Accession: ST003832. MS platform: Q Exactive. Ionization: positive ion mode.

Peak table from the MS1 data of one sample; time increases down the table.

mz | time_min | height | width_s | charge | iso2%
225.072 | 11.20 | 2.7e5 | 22 | - | -
708.653 | 11.20 | 1.3e5 | 25 | - | -
620.197 | 11.20 | 1.2e5 | 33 | - | -
766.853 | 11.20 | 1.2e5 | 28 | - | -
426.090 | 11.20 | 6.0e4 | 12 | - | -
270.083 | 11.20 | 6.0e4 | 33 | - | -
277.066 | 11.20 | 5.8e4 | 16 | - | -
831.591 | 11.20 | 5.7e4 | 10 | - | -
212.085 | 11.20 | 5.3e4 | 89 | - | -
228.123 | 11.20 | 4.8e4 | 97 | - | -
147.029 | 11.20 | 4.1e4 | 15 | - | -
191.066 | 11.22 | 3.8e5 | 19 | - | -
334.077 | 11.22 | 3.0e5 | 13 | 1 | -
333.045 | 11.22 | 2.5e5 | 37 | 1 | -
208.045 | 11.22 | 2.1e5 | 22 | - | -
708.510 | 11.22 | 2.0e5 | 19 | - | -
767.775 | 11.22 | 1.7e5 | 9 | - | -
191.019 | 11.22 | 1.3e5 | 15 | - | -
768.083 | 11.22 | 1.2e5 | 30 | - | -
323.060 | 11.22 | 1.2e5 | 13 | - | -
97.029 | 11.22 | 1.1e5 | 18 | - | -
905.734 | 11.22 | 1.0e5 | 19 | - | -
912.004 | 11.22 | 9.6e4 | 15 | - | -
137.059 | 11.22 | 7.7e4 | 22 | - | -
892.289 | 11.22 | 7.0e4 | 25 | - | -
683.070 | 11.22 | 6.1e4 | 10 | - | -
97.027 | 11.22 | 5.9e4 | 21 | - | -
826.592 | 11.22 | 5.7e4 | 24 | - | -
212.105 | 11.22 | 5.5e4 | 15 | - | -
322.077 | 11.22 | 4.5e4 | 13 | - | -
887.333 | 11.22 | 3.9e4 | 12 | - | -
214.091 | 11.25 | 3.8e5 | 49 | 1 | -
369.100 | 11.25 | 2.9e5 | 13 | - | -
441.067 | 11.25 | 2.4e5 | 37 | - | -
305.050 | 11.25 | 1.8e5 | 15 | - | -
261.060 | 11.25 | 1.5e5 | 13 | - | -
484.130 | 11.25 | 1.4e5 | 40 | - | -
340.089 | 11.25 | 1.3e5 | 6 | - | -
620.322 | 11.25 | 1.1e5 | 33 | - | -
906.190 | 11.25 | 1.0e5 | 34 | - | -
398.069 | 11.25 | 8.2e4 | 15 | - | -
458.022 | 11.25 | 7.7e4 | 18 | - | -
768.005 | 11.25 | 7.2e4 | 12 | - | -
356.058 | 11.25 | 5.2e4 | 13 | - | -
400.243 | 11.25 | 3.9e4 | 57 | - | -
366.096 | 11.27 | 3.5e5 | 12 | 1 | -
345.042 | 11.27 | 2.3e5 | 15 | - | -
589.044 | 11.27 | 2.2e5 | 16 | 1 | -
266.088 | 11.27 | 1.7e5 | 58 | - | -
620.072 | 11.27 | 1.6e5 | 24 | - | -
350.071 | 11.27 | 1.5e5 | 24 | - | -
333.093 | 11.27 | 1.4e5 | 13 | - | -
184.065 | 11.27 | 1.2e5 | 18 | - | -
301.078 | 11.27 | 9.9e4 | 16 | - | -
767.929 | 11.27 | 8.8e4 | 33 | - | -
351.066 | 11.27 | 8.6e4 | 16 | - | -
476.034 | 11.27 | 8.6e4 | 16 | - | -
279.071 | 11.27 | 6.4e4 | 22 | - | -
146.045 | 11.27 | 5.9e4 | 22 | - | -
308.072 | 11.27 | 4.8e4 | 12 | - | -
176.038 | 11.27 | 4.7e4 | 10 | - | -
336.056 | 11.27 | 4.2e4 | 10 | - | -
349.124 | 11.27 | 4.0e4 | 10 | - | -
382.078 | 11.30 | 3.1e5 | 24 | 1 | -
832.008 | 11.30 | 1.4e5 | 9 | - | -
364.065 | 11.30 | 1.2e5 | 15 | - | -
292.118 | 11.30 | 1.1e5 | 15 | - | -
289.114 | 11.30 | 9.7e4 | 15 | - | -
296.097 | 11.30 | 9.5e4 | 21 | - | -
247.093 | 11.30 | 8.5e4 | 31 | - | -
423.039 | 11.30 | 8.5e4 | 16 | - | -
426.068 | 11.30 | 8.4e4 | 21 | - | -
214.099 | 11.30 | 6.9e4 | 48 | - | -
426.991 | 11.30 | 6.8e4 | 18 | - | -
907.462 | 11.30 | 6.4e4 | 42 | - | -
366.066 | 11.30 | 4.7e4 | 43 | - | -
163.075 | 11.30 | 4.3e4 | 36 | - | -
538.084 | 11.30 | 4.3e4 | 12 | - | -
529.988 | 11.32 | 2.0e5 | 24 | - | -
303.047 | 11.32 | 1.8e5 | 15 | - | -
381.082 | 11.32 | 9.1e4 | 24 | - | -
301.053 | 11.32 | 7.6e4 | 13 | - | -
611.025 | 11.32 | 5.1e4 | 12 | - | -
184.138 | 11.32 | 4.1e4 | 13 | - | -
481.124 | 11.32 | 4.1e4 | 12 | - | -
361.016 | 11.32 | 3.9e4 | 12 | - | -
254.087 | 11.35 | 6.6e4 | 42 | - | -
761.974 | 11.35 | 4.1e4 | 22 | - | -
131.045 | 11.37 | 1.0e5 | 15 | - | -
74.023 | 11.37 | 9.1e4 | 15 | - | -
708.079 | 11.37 | 7.9e4 | 27 | - | -
243.026 | 11.37 | 6.3e4 | 12 | - | -
233.015 | 11.37 | 5.6e4 | 42 | - | -
157.061 | 11.37 | 4.3e4 | 15 | - | -
649.176 | 11.37 | 4.2e4 | 10 | - | -
744.082 | 11.40 | 1.9e5 | 15 | - | -
831.841 | 11.40 | 1.7e5 | 10 | - | -
710.649 | 11.40 | 1.6e5 | 29 | - | -
828.757 | 11.40 | 1.6e5 | 30 | - | -
116.034 | 11.40 | 1.3e5 | 13 | - | -
832.090 | 11.40 | 9.0e4 | 46 | - | -
907.553 | 11.40 | 6.5e4 | 18 | - | -
387.033 | 11.40 | 6.2e4 | 19 | - | -
480.989 | 11.40 | 4.5e4 | 27 | - | -
319.113 | 11.42 | 4.7e5 | 13 | 1 | -
88.039 | 11.42 | 2.8e5 | 15 | - | -
431.102 | 11.42 | 2.1e5 | 12 | - | -
827.754 | 11.42 | 1.6e5 | 42 | - | -
353.093 | 11.42 | 1.5e5 | 10 | - | -
215.007 | 11.42 | 1.5e5 | 13 | - | -
621.067 | 11.42 | 1.3e5 | 16 | - | -
706.015 | 11.42 | 7.4e4 | 12 | - | -
261.037 | 11.42 | 6.8e4 | 12 | - | -
515.111 | 11.42 | 4.5e4 | 9 | - | -
483.015 | 11.42 | 4.0e4 | 10 | - | -
178.048 | 11.42 | 3.9e4 | 9 | - | -
828.590 | 11.44 | 2.8e5 | 38 | - | -
621.568 | 11.44 | 2.7e5 | 30 | - | -
434.106 | 11.44 | 2.4e5 | 15 | - | -
484.276 | 11.44 | 1.8e5 | 18 | 1 | -
621.694 | 11.44 | 1.4e5 | 35 | - | -
828.923 | 11.44 | 1.0e5 | 13 | - | -
906.191 | 11.44 | 7.9e4 | 15 | - | -
906.099 | 11.44 | 7.5e4 | 23 | - | -
710.792 | 11.44 | 7.2e4 | 32 | - | -
172.061 | 11.44 | 7.1e4 | 18 | - | -
156.028 | 11.44 | 6.2e4 | 33 | - | -
768.160 | 11.44 | 5.6e4 | 16 | - | -
222.108 | 11.44 | 4.8e4 | 10 | - | -
284.053 | 11.44 | 4.8e4 | 20 | - | -
240.059 | 11.44 | 4.0e4 | 10 | - | -
449.337 | 11.44 | 4.0e4 | 64 | - | -
993.506 | 11.47 | 3.3e5 | 24 | - | -
993.706 | 11.47 | 2.7e5 | 32 | - | -
449.077 | 11.47 | 8.1e4 | 13 | - | -
164.144 | 11.47 | 4.4e4 | 56 | - | -
260.076 | 11.49 | 3.9e4 | 10 | - | -
203.150 | 11.52 | 1.6e5 | 21 | - | -
365.069 | 11.52 | 1.2e5 | 16 | - | -
360.113 | 11.52 | 1.1e5 | 16 | - | -
452.151 | 11.52 | 9.9e4 | 15 | - | -
290.145 | 11.52 | 7.9e4 | 15 | - | -
269.077 | 11.52 | 6.6e4 | 13 | - | -
187.000 | 11.52 | 6.2e4 | 15 | - | -
307.066 | 11.52 | 6.2e4 | 13 | - | -
350.155 | 11.54 | 4.4e5 | 14 | 1 | -
631.170 | 11.54 | 4.0e5 | 11 | 1 | -
363.151 | 11.54 | 3.4e5 | 14 | 1 | -
993.305 | 11.54 | 1.9e5 | 27 | 1 | -
287.087 | 11.54 | 1.8e5 | 13 | - | -
994.107 | 11.54 | 1.4e5 | 27 | - | -
249.072 | 11.54 | 1.2e5 | 24 | - | -
205.082 | 11.54 | 1.1e5 | 16 | - | -
158.045 | 11.54 | 9.8e4 | 15 | - | -
181.090 | 11.54 | 5.4e4 | 65 | - | -
475.203 | 11.54 | 4.8e4 | 14 | - | -
241.082 | 11.54 | 4.6e4 | 10 | - | -
78.865 | 11.54 | 4.3e4 | 33 | - | -
709.647 | 11.57 | 3.4e5 | 30 | - | -
621.443 | 11.57 | 3.2e5 | 27 | - | -
621.318 | 11.57 | 2.9e5 | 32 | - | -
621.192 | 11.57 | 2.7e5 | 26 | - | -
408.161 | 11.57 | 7.4e4 | 14 | - | -
829.091 | 11.57 | 5.9e4 | 36 | - | -
829.256 | 11.57 | 5.8e4 | 17 | - | -
78.881 | 11.57 | 5.2e4 | 32 | - | -
424.156 | 11.57 | 5.0e4 | 12 | - | -
461.996 | 11.57 | 4.8e4 | 34 | - | -
78.897 | 11.57 | 4.7e4 | 29 | - | -
248.983 | 11.57 | 4.7e4 | 38 | - | -
276.071 | 11.57 | 4.5e4 | 45 | - | -
905.827 | 11.57 | 3.9e4 | 8 | - | -
993.907 | 11.59 | 2.3e5 | 27 | - | -
404.025 | 11.59 | 1.4e5 | 17 | - | -
446.022 | 11.59 | 1.1e5 | 32 | - | -
258.061 | 11.59 | 6.9e4 | 20 | - | -
388.087 | 11.59 | 4.5e4 | 12 | - | -
447.018 | 11.62 | 4.4e5 | 34 | 1 | -
263.087 | 11.62 | 1.0e5 | 18 | - | -
469.000 | 11.62 | 6.6e4 | 32 | - | -
623.066 | 11.62 | 5.7e4 | 18 | - | -
644.171 | 11.62 | 5.6e4 | 15 | - | -
177.087 | 11.62 | 4.2e4 | 29 | - | -
252.993 | 11.64 | 3.6e5 | 33 | - | -
181.009 | 11.64 | 3.3e5 | 32 | - | -
830.922 | 11.64 | 2.4e5 | 33 | - | -
313.175 | 11.64 | 4.0e4 | 65 | - | -
712.075 | 11.67 | 3.7e5 | 30 | - | -
710.506 | 11.67 | 3.1e5 | 32 | - | -
462.992 | 11.67 | 2.1e5 | 32 | 1 | -
194.118 | 11.67 | 1.1e5 | 334 | - | -
993.104 | 11.67 | 1.1e5 | 26 | - | -
295.051 | 11.67 | 8.8e4 | 24 | - | -
621.819 | 11.67 | 6.4e4 | 39 | - | -
215.066 | 11.67 | 5.3e4 | 21 | - | -
996.304 | 11.67 | 5.1e4 | 9 | 1 | -
265.049 | 11.67 | 4.8e4 | 20 | - | -
355.027 | 11.67 | 4.7e4 | 36 | - | -
389.082 | 11.67 | 4.6e4 | 18 | - | -
291.082 | 11.67 | 4.3e4 | 12 | - | -
336.077 | 11.67 | 4.2e4 | 20 | - | -
268.967 | 11.70 | 5.8e4 | 32 | - | -
623.818 | 11.70 | 4.6e4 | 15 | - | -
712.218 | 11.72 | 4.3e5 | 33 | - | -
338.071 | 11.72 | 2.1e5 | 20 | - | -
330.029 | 11.72 | 1.3e5 | 26 | - | -
746.098 | 11.72 | 1.2e5 | 17 | 1 | -
482.997 | 11.72 | 1.1e5 | 27 | - | -
410.073 | 11.72 | 1.1e5 | 36 | - | -
645.130 | 11.72 | 8.3e4 | 14 | - | -
340.102 | 11.72 | 5.6e4 | 14 | - | -
196.982 | 11.72 | 5.6e4 | 26 | - | -
230.027 | 11.72 | 4.9e4 | 36 | - | -
378.036 | 11.72 | 4.4e4 | 14 | - | -
367.035 | 11.72 | 4.3e4 | 42 | - | -
408.006 | 11.72 | 4.2e4 | 23 | - | -
313.064 | 11.72 | 4.1e4 | 9 | - | -
244.045 | 11.72 | 3.9e4 | 15 | - | -
623.442 | 11.75 | 2.1e5 | 26 | - | -
343.084 | 11.75 | 1.9e5 | 15 | - | -
623.317 | 11.75 | 1.8e5 | 17 | - | -
623.568 | 11.75 | 1.3e5 | 21 | - | -
311.112 | 11.75 | 8.3e4 | 15 | - | -
334.984 | 11.75 | 3.9e4 | 23 | - | -
362.062 | 11.77 | 4.0e5 | 15 | 1 | -
211.038 | 11.77 | 8.5e4 | 15 | - | -
351.066 | 11.77 | 6.0e4 | 11 | - | -
712.505 | 11.80 | 3.6e5 | 32 | - | -
711.932 | 11.80 | 1.7e5 | 32 | - | -
831.255 | 11.80 | 1.2e5 | 35 | - | -
623.191 | 11.80 | 1.2e5 | 18 | - | -
551.169 | 11.80 | 7.4e4 | 15 | - | -
308.108 | 11.80 | 7.3e4 | 17 | - | -
175.181 | 11.82 | 8.0e4 | 50 | - | -
467.996 | 11.82 | 5.7e4 | 17 | - | -
274.078 | 11.82 | 3.9e4 | 17 | - | -
234.077 | 11.85 | 1.8e5 | 35 | - | -
238.038 | 11.85 | 1.2e5 | 11 | - | -
373.037 | 11.85 | 8.5e4 | 18 | - | -
250.051 | 11.85 | 5.5e4 | 26 | - | -
831.589 | 11.87 | 5.3e4 | 32 | - | -
712.648 | 11.90 | 2.2e5 | 35 | - | -
996.704 | 11.90 | 1.2e5 | 15 | - | -
712.934 | 11.90 | 5.5e4 | 32 | - | -
713.077 | 11.90 | 5.3e4 | 11 | - | -
399.144 | 11.90 | 4.2e4 | 30 | - | -
831.088 | 11.92 | 1.6e5 | 36 | - | -
996.905 | 11.92 | 9.9e4 | 32 | - | -
232.093 | 11.92 | 8.7e4 | 202 | - | -
831.423 | 11.92 | 8.1e4 | 14 | - | -
997.106 | 11.92 | 7.9e4 | 32 | - | -
221.113 | 11.92 | 5.0e4 | 23 | - | -
164.103 | 11.92 | 4.2e4 | 17 | - | -
308.082 | 11.92 | 3.9e4 | 14 | - | -
270.148 | 11.95 | 2.1e5 | 49 | 1 | -
712.791 | 11.95 | 1.3e5 | 11 | - | -
613.106 | 11.95 | 1.2e5 | 15 | 1 | -
129.139 | 11.95 | 5.3e4 | 21 | - | -
830.341 | 11.95 | 4.5e4 | 23 | - | -
351.056 | 11.95 | 4.5e4 | 20 | - | -
845.166 | 11.95 | 4.3e4 | 14 | - | -
830.755 | 11.97 | 2.5e5 | 35 | - | -
146.165 | 11.97 | 2.1e5 | 17 | - | -
368.082 | 11.97 | 1.6e5 | 17 | 1 | -
651.114 | 11.97 | 1.3e5 | 15 | 1 | 20
231.043 | 11.97 | 1.3e5 | 15 | - | -
484.116 | 11.97 | 1.2e5 | 12 | - | -
618.163 | 11.97 | 1.1e5 | 12 | - | -
641.149 | 11.97 | 1.1e5 | 15 | - | -
996.505 | 11.97 | 9.5e4 | 36 | - | -
310.087 | 11.97 | 8.1e4 | 15 | - | -
157.170 | 11.97 | 8.1e4 | 115 | - | -
454.096 | 11.97 | 6.6e4 | 15 | - | -
70.570 | 11.97 | 5.0e4 | 12 | - | -
930.224 | 11.97 | 3.9e4 | 6 | 1 | -
669.078 | 12.00 | 3.7e5 | 17 | 1 | 48
123.040 | 12.00 | 2.6e5 | 380 | 1 | -
259.092 | 12.00 | 1.2e5 | 11 | - | -
613.200 | 12.00 | 1.1e5 | 12 | - | -
236.051 | 12.00 | 1.0e5 | 15 | - | -
590.089 | 12.00 | 7.8e4 | 15 | - | -
284.099 | 12.00 | 6.4e4 | 126 | - | -
185.038 | 12.00 | 5.7e4 | 15 | - | -
298.187 | 12.00 | 5.3e4 | 11 | - | -
613.225 | 12.00 | 5.2e4 | 12 | 3 | -
824.246 | 12.00 | 5.2e4 | 14 | 1 | -
195.025 | 12.03 | 2.0e5 | 12 | - | -
657.123 | 12.03 | 1.1e5 | 20 | - | -
248.076 | 12.03 | 9.3e4 | 17 | - | -
117.114 | 12.03 | 8.7e4 | 12 | - | -
612.126 | 12.03 | 6.0e4 | 18 | - | -
207.109 | 12.03 | 5.5e4 | 14 | - | -
556.137 | 12.05 | 1.7e5 | 12 | 1 | -
278.087 | 12.05 | 9.1e4 | 18 | - | -
324.085 | 12.05 | 6.6e4 | 17 | - | -
245.077 | 12.10 | 1.8e5 | 15 | - | -
464.097 | 12.10 | 1.4e5 | 35 | 1 | -
340.028 | 12.10 | 7.8e4 | 32 | - | -
259.021 | 12.13 | 5.3e4 | 15 | - | -
716.982 | 12.13 | 4.2e4 | 17 | - | -
428.084 | 12.15 | 2.7e5 | 21 | - | -
249.072 | 12.15 | 2.6e5 | 14 | - | -
528.927 | 12.15 | 8.6e4 | 18 | 1 | -
711.125 | 12.15 | 6.4e4 | 17 | - | -
427.087 | 12.15 | 5.7e4 | 17 | - | -
524.956 | 12.15 | 5.2e4 | 18 | - | -
714.966 | 12.15 | 4.3e4 | 14 | - | -
523.972 | 12.18 | 4.4e5 | 17 | 1 | 14
444.031 | 12.18 | 2.0e5 | 34 | - | -
564.998 | 12.18 | 1.2e5 | 20 | 1 | -
563.949 | 12.18 | 7.6e4 | 17 | - | -
985.970 | 12.18 | 5.3e4 | 12 | - | -
522.933 | 12.18 | 4.6e4 | 17 | - | -
338.065 | 12.20 | 4.7e5 | 14 | 1 | -
990.915 | 12.20 | 1.5e5 | 14 | 1 | 22
97.029 | 12.20 | 1.0e5 | 18 | - | -
97.027 | 12.20 | 8.8e4 | 18 | - | -
194.016 | 12.20 | 6.3e4 | 12 | - | -
416.986 | 12.23 | 3.1e5 | 29 | 1 | -
323.058 | 12.23 | 1.6e5 | 12 | - | -
320.054 | 12.23 | 1.3e5 | 12 | - | -
201.039 | 12.23 | 1.1e5 | 17 | - | -
569.953 | 12.23 | 8.5e4 | 22 | 1 | -
621.938 | 12.23 | 7.7e4 | 11 | - | -
528.942 | 12.23 | 7.6e4 | 31 | - | -
604.922 | 12.23 | 5.1e4 | 15 | - | -
190.050 | 12.23 | 4.8e4 | 212 | - | -
191.012 | 12.23 | 4.7e4 | 12 | - | -
968.943 | 12.23 | 4.4e4 | 12 | - | -
360.046 | 12.23 | 4.3e4 | 14 | - | -
312.092 | 12.23 | 4.2e4 | 17 | - | -
274.055 | 12.26 | 1.7e5 | 12 | - | -
215.081 | 12.26 | 1.2e5 | 12 | - | -
417.970 | 12.26 | 8.9e4 | 18 | - | -
561.968 | 12.26 | 5.2e4 | 18 | - | -
363.051 | 12.26 | 4.9e4 | 15 | - | -
151.097 | 12.26 | 3.9e4 | 381 | - | -
142.939 | 12.26 | 3.9e4 | 17 | - | -
506.959 | 12.28 | 3.1e5 | 29 | - | -
225.072 | 12.28 | 4.0e4 | 26 | - | -
384.077 | 12.31 | 1.2e5 | 15 | - | -
310.008 | 12.31 | 1.1e5 | 15 | - | -
243.026 | 12.31 | 6.2e4 | 22 | - | -
438.968 | 12.31 | 4.0e4 | 32 | - | -
189.160 | 12.33 | 2.0e5 | 22 | 1 | -
698.970 | 12.33 | 8.4e4 | 12 | 1 | -
479.982 | 12.33 | 7.7e4 | 32 | - | -
362.985 | 12.33 | 4.3e4 | 23 | - | -
341.003 | 12.36 | 1.1e5 | 23 | - | -
389.032 | 12.36 | 6.5e4 | 14 | - | -
292.982 | 12.36 | 5.2e4 | 14 | - | -
210.061 | 12.36 | 4.5e4 | 15 | - | -
322.992 | 12.36 | 4.0e4 | 20 | - | -
215.016 | 12.38 | 3.6e5 | 12 | 1 | -
297.056 | 12.38 | 3.0e5 | 15 | 1 | 14
264.071 | 12.38 | 5.9e4 | 17 | - | -
289.980 | 12.38 | 4.1e4 | 17 | - | -
230.990 | 12.38 | 3.9e4 | 12 | - | -
256.030 | 12.41 | 1.6e5 | 15 | 1 | 12
236.998 | 12.41 | 9.1e4 | 18 | - | -
331.007 | 12.41 | 4.7e4 | 18 | - | -
697.987 | 12.43 | 6.6e4 | 14 | - | -
584.019 | 12.43 | 5.4e4 | 18 | - | -
369.249 | 12.46 | 2.8e5 | 25 | 1 | -
606.085 | 12.46 | 1.3e5 | 15 | 1 | -
546.988 | 12.49 | 2.8e5 | 18 | 1 | 11
522.988 | 12.49 | 1.0e5 | 20 | 1 | -
507.962 | 12.51 | 1.1e5 | 17 | - | -
356.075 | 12.51 | 8.6e4 | 14 | - | -
543.959 | 12.51 | 4.8e4 | 25 | - | -
505.975 | 12.54 | 1.4e5 | 25 | - | -
133.097 | 12.56 | 4.5e5 | 22 | 1 | -
527.941 | 12.56 | 1.2e5 | 25 | - | -
116.071 | 12.59 | 2.7e5 | 23 | 1 | -
188.055 | 12.59 | 1.1e5 | 26 | - | -
112.051 | 12.59 | 9.4e4 | 29 | - | -
115.087 | 12.59 | 7.7e4 | 23 | - | -
263.087 | 12.67 | 8.4e4 | 17 | - | -
271.006 | 12.67 | 4.7e4 | 15 | - | -
292.988 | 12.69 | 1.0e5 | 17 | - | -
344.049 | 12.69 | 7.1e4 | 12 | - | -
286.980 | 12.69 | 4.4e4 | 11 | - | -
384.053 | 12.69 | 4.2e4 | 20 | - | -
328.075 | 12.72 | 3.1e5 | 14 | 1 | -
392.082 | 12.74 | 1.1e5 | 17 | - | -
407.985 | 12.77 | 1.4e5 | 25 | - | -
453.955 | 12.77 | 9.5e4 | 28 | - | -
526.014 | 12.77 | 4.4e4 | 51 | - | -
412.941 | 12.79 | 4.7e4 | 33 | - | -
424.102 | 12.82 | 2.0e5 | 15 | 1 | -
218.988 | 12.82 | 9.5e4 | 15 | - | -
199.143 | 12.87 | 4.9e4 | 25 | - | -
144.102 | 12.90 | 2.0e5 | 20 | - | -
328.057 | 12.98 | 2.7e5 | 14 | 1 | -
177.033 | 12.98 | 9.4e4 | 14 | - | -
331.061 | 12.98 | 6.6e4 | 14 | - | -
231.043 | 12.98 | 5.3e4 | 14 | - | -
350.039 | 12.98 | 4.8e4 | 12 | - | -
710.363 | 13.00 | 4.8e4 | 16 | - | -
548.966 | 13.10 | 3.8e5 | 20 | 1 | 17
